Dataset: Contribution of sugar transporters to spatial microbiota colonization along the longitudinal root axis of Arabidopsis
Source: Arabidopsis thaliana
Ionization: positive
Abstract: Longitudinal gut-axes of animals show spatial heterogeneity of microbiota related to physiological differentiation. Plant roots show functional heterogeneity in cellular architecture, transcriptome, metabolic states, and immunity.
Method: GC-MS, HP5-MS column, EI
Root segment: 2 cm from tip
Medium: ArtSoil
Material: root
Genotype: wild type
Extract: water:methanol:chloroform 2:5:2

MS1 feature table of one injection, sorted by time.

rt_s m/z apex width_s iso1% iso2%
550 131.032 1.3e4 2 17 -
550 217.066 1.0e4 1 - -
550 101.039 7.4e3 1 - -
550 89.040 6.8e3 1 10 -
550 175.055 4.8e3 2 18 -
550 204.095 3.9e3 1 - -
550 150.050 3.5e3 2 - -
550 115.002 2.9e3 1 - -
550 207.096 2.4e3 1 - -
550 61.010 3.1e3 2 - -
550 116.062 2.7e3 2 - -
551 341.009 5.3e3 2 32 22
551 429.079 2.7e3 2 - -
551 130.065 2.5e3 11 - -
552 184.036 1.4e4 1 12 -
552 86.040 2.4e3 1 11 -
552 134.040 1.1e4 2 15 -
552 285.099 6.8e3 1 23 9
552 174.108 3.0e3 1 - -
553 71.084 2.1e3 3 - -
553 256.095 4.1e3 2 28 -
554 241.076 9.2e3 1 22 12
554 255.091 6.9e3 1 - -
554 99.024 5.9e3 2 - -
554 256.098 4.3e3 2 - -
555 83.029 3.4e3 1 - -
555 143.048 9.7e3 1 14 -
555 133.010 5.1e3 2 - -
555 147.169 3.5e3 3 - -
555 133.043 3.4e3 2 - -
555 155.011 3.4e3 1 - -
555 263.068 2.5e3 2 20 -
555 115.017 2.1e3 1 - -
556 429.076 2.4e3 2 - -
556 341.008 5.2e3 2 - -
559 341.011 2.0e3 3 - -
560 222.080 6.2e3 2 - -
560 282.045 3.3e3 2 - -
560 283.042 2.2e3 2 - -
560 281.045 1.2e4 2 - -
